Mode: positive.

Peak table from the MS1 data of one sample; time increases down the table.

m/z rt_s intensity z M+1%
586.338 136 1.1e4 2 61
480.261 136 4.3e3 - -
403.876 136 3.9e3 3 67
312.193 136 3.8e3 - -
536.804 136 3.2e3 2 48
218.974 136 2.9e3 - -
270.191 136 6.4e3 - -
145.001 136 3.8e3 - -
515.742 136 3.0e3 2 53
229.155 136 2.0e4 - -
304.178 136 3.6e3 1 23
330.191 137 9.8e3 2 32
367.150 137 6.2e3 - -
271.916 137 3.8e3 - -
142.976 137 1.8e4 - -
272.933 137 7.8e3 - -
332.218 137 5.1e3 - -
236.073 137 4.9e3 - -
349.138 137 4.4e3 1 22
463.237 137 8.9e3 3 73
347.684 137 3.1e3 - -
340.685 138 1.4e4 2 35
680.358 138 3.9e3 1 37
318.202 138 3.2e3 - -
397.704 138 3.0e3 - -
360.019 138 1.7e4 1 13
239.966 138 8.6e3 - -
446.260 138 7.3e3 1 27
359.657 138 5.3e3 - -
119.037 138 2.9e3 - -
320.079 138 2.3e4 1 13
392.705 138 6.2e3 2 35
230.138 138 5.2e3 - -
392.958 138 5.0e3 - -
347.192 138 3.7e3 - -
353.219 138 3.7e3 - -
375.188 138 7.3e3 - -
395.409 138 5.0e3 - -
658.341 138 3.8e3 3 86
494.009 139 9.7e3 2 55
494.259 139 8.9e3 - -
566.255 139 6.9e3 2 52
395.609 139 5.0e3 - -
658.672 139 4.0e3 - -
395.809 139 3.7e3 - -
641.834 139 3.0e3 2 73
334.139 139 6.5e3 1 15
629.361 139 3.2e3 - -
423.257 140 1.1e4 2 43
217.083 140 1.1e4 - -
346.222 140 1.0e4 - -
293.653 140 4.1e3 - -
370.158 140 3.7e3 - -
276.181 140 3.6e3 - -
243.184 140 1.6e4 2 29
349.177 140 7.2e3 - -
229.155 140 6.4e3 - -
130.064 140 2.0e4 1 11
447.133 140 1.9e4 1 18
142.065 140 1.9e4 - -
306.038 140 1.4e4 1 14
373.002 140 1.2e4 1 15
145.083 140 1.1e4 - -
302.082 140 9.6e3 1 15
160.077 140 7.7e3 - -
273.071 140 6.3e3 - -
341.012 140 5.4e3 - -
391.010 140 4.8e3 - -
193.521 140 4.3e3 - -
91.054 140 4.2e3 - -
375.035 140 3.5e3 1 26
531.087 140 3.5e3 - -
249.062 140 3.0e3 - -
467.252 140 2.8e3 - -
469.115 140 2.8e3 - -
389.991 140 2.8e3 - -
243.044 141 1.4e4 - -
284.071 141 1.1e4 1 18
389.205 141 6.1e3 1 18
311.031 141 4.5e3 - -
365.182 141 3.5e3 2 50
466.736 141 3.0e3 - -
357.023 141 2.8e3 - -
228.081 141 2.8e3 - -
621.856 141 7.7e3 2 67
397.150 141 4.9e3 - -
474.752 141 4.6e3 - -
376.171 141 4.4e3 - -
318.166 141 3.5e3 - -
366.184 141 3.3e3 3 54
487.773 142 5.7e3 - -
488.282 142 3.1e3 - -
325.519 142 6.5e3 3 53
520.747 142 3.9e3 2 51
734.300 142 1.3e4 1 33
386.630 142 1.2e4 2 34
326.167 142 6.6e3 1 17
234.078 142 4.1e3 - -
395.154 143 3.1e3 - -
441.332 143 9.1e3 1 27
